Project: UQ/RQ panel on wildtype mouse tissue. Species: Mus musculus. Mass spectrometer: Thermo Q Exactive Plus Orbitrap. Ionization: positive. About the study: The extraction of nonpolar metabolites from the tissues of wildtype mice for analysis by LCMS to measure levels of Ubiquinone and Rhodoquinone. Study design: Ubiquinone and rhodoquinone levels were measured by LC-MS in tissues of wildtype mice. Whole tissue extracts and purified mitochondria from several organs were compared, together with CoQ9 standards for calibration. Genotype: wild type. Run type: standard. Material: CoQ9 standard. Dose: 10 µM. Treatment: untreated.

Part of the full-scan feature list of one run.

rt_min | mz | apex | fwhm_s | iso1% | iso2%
4.24 | 604.5 | 5.8e4 | 2 | 29 | -
4.24 | 718.6 | 4.5e4 | 3 | - | -
4.24 | 695.4 | 4.5e4 | 4 | - | -
4.25 | 628.5 | 3.9e4 | 13 | 57 | -
4.25 | 633.0 | 3.8e4 | 12 | - | -
4.28 | 962.6 | 7.4e4 | 5 | - | -
4.28 | 749.6 | 3.3e4 | 4 | - | -
4.29 | 671.2 | 5.0e4 | 2 | 40 | -
4.30 | 777.6 | 5.2e4 | 4 | - | -
4.31 | 631.5 | 6.5e4 | 4 | - | -
4.31 | 632.5 | 5.4e4 | 12 | 48 | -
4.31 | 659.5 | 4.4e4 | 9 | - | -
4.32 | 720.0 | 6.3e4 | 10 | - | -
4.32 | 688.5 | 4.8e4 | 3 | 60 | -
4.32 | 710.5 | 3.4e4 | 3 | - | -
4.33 | 719.5 | 8.2e4 | 10 | 52 | -
4.33 | 661.5 | 6.6e4 | 11 | 48 | -
4.33 | 691.0 | 6.3e4 | 10 | 24 | 15
4.33 | 662.0 | 4.8e4 | 11 | 25 | 15
4.34 | 740.5 | 8.3e4 | 2 | 49 | -
4.34 | 749.1 | 6.7e4 | 9 | - | -
4.34 | 695.4 | 6.6e4 | 2 | - | -
4.34 | 712.5 | 4.4e4 | 2 | - | -
4.35 | 748.6 | 8.4e4 | 9 | - | -
4.35 | 777.6 | 7.7e4 | 6 | - | -
4.35 | 605.4 | 4.4e4 | 2 | - | -
4.36 | 776.2 | 5.2e5 | 2 | 76 | 13
4.36 | 778.2 | 3.2e5 | 3 | 48 | 25
4.36 | 679.5 | 2.0e5 | 2 | - | -
4.36 | 724.5 | 1.3e5 | 2 | 52 | -
4.36 | 696.5 | 7.6e4 | 3 | 46 | -
4.36 | 625.4 | 5.5e4 | 4 | - | -
4.37 | 604.4 | 2.9e5 | 2 | 40 | 10
4.37 | 618.4 | 6.9e4 | 2 | 58 | -
4.37 | 807.1 | 5.8e4 | 7 | 30 | 19
4.37 | 630.5 | 4.4e4 | 2 | - | -
4.37 | 660.5 | 3.3e4 | 5 | - | -
4.38 | 806.6 | 6.3e4 | 7 | 61 | -
4.38 | 835.6 | 5.1e4 | 6 | 60 | -
4.38 | 836.1 | 4.0e4 | 7 | 28 | -
4.38 | 864.7 | 3.7e4 | 7 | - | -
4.38 | 865.2 | 3.3e4 | 6 | 27 | -
4.38 | 865.7 | 3.3e4 | 8 | - | -
4.39 | 778.6 | 4.8e4 | 8 | 33 | -
4.39 | 603.5 | 4.8e4 | 4 | - | -
4.40 | 656.2 | 4.1e4 | 2 | - | -
4.40 | 644.5 | 3.2e4 | 5 | - | -
4.41 | 704.6 | 3.6e5 | 2 | 48 | 15
4.41 | 732.6 | 5.6e4 | 3 | 42 | 18
4.41 | 726.5 | 4.0e4 | 2 | 41 | -
4.42 | 659.5 | 1.2e5 | 2 | - | -
4.42 | 687.6 | 6.5e4 | 2 | - | -
4.42 | 642.5 | 4.5e4 | 7 | - | -
4.43 | 808.6 | 4.1e4 | 4 | 58 | -
4.45 | 647.4 | 6.3e4 | 3 | 45 | -
4.48 | 660.5 | 1.4e5 | 3 | 46 | 13
4.48 | 641.4 | 8.4e4 | 28 | 34 | 15
4.48 | 729.4 | 4.6e4 | 38 | - | -
4.48 | 614.6 | 4.5e4 | 19 | 61 | -
4.48 | 612.6 | 4.5e4 | 9 | - | -
4.48 | 621.4 | 3.3e4 | 20 | - | -
4.49 | 863.6 | 3.3e4 | 3 | - | -
4.50 | 850.3 | 4.7e5 | 3 | 78 | -
4.52 | 712.5 | 7.9e4 | 3 | 65 | -
4.52 | 740.5 | 6.5e4 | 3 | 47 | -
4.52 | 658.5 | 4.7e4 | 10 | - | -
4.52 | 695.4 | 4.7e4 | 3 | - | -
4.52 | 717.4 | 3.5e4 | 4 | 40 | -
4.54 | 607.4 | 2.9e5 | 2 | - | -
4.54 | 652.5 | 2.1e5 | 2 | 44 | -
4.54 | 624.4 | 1.5e5 | 3 | 53 | 20
4.55 | 631.5 | 9.4e5 | 2 | 45 | 9
4.55 | 659.5 | 4.9e5 | 2 | 45 | 12
4.55 | 608.4 | 2.9e5 | 2 | 28 | 11
4.55 | 607.4 | 1.9e5 | 2 | 29 | -
4.55 | 609.4 | 1.1e5 | 2 | 29 | -
4.55 | 654.5 | 9.4e4 | 2 | 49 | -
4.55 | 603.5 | 7.1e4 | 2 | 44 | -
4.55 | 649.4 | 6.6e4 | 3 | 53 | 13
4.55 | 715.6 | 4.6e4 | 3 | - | -
4.55 | 685.6 | 4.0e4 | 4 | - | -
4.56 | 673.5 | 8.4e4 | 3 | 49 | 21
4.56 | 678.5 | 7.8e4 | 9 | - | -
4.56 | 898.8 | 4.9e4 | 5 | 65 | -
4.57 | 792.6 | 7.3e4 | 4 | 55 | -
4.57 | 774.6 | 3.5e4 | 2 | 67 | -
4.59 | 618.3 | 1.6e5 | 2 | 40 | -
4.59 | 620.3 | 7.8e4 | 2 | 45 | -
4.59 | 610.6 | 3.9e4 | 3 | - | -
4.59 | 706.6 | 3.3e4 | 6 | 49 | -
4.60 | 647.5 | 2.0e5 | 2 | 53 | 5
4.60 | 762.6 | 1.1e5 | 2 | - | -
4.60 | 692.5 | 7.9e4 | 3 | 37 | -
4.61 | 603.5 | 5.7e4 | 10 | - | -
4.61 | 662.6 | 4.1e4 | 6 | - | -
4.61 | 961.8 | 3.9e4 | 4 | 48 | -
4.61 | 960.8 | 3.7e4 | 4 | - | -
4.62 | 680.5 | 1.8e5 | 4 | - | -
4.62 | 604.5 | 4.2e4 | 8 | - | -
4.63 | 663.5 | 7.1e5 | 2 | - | -
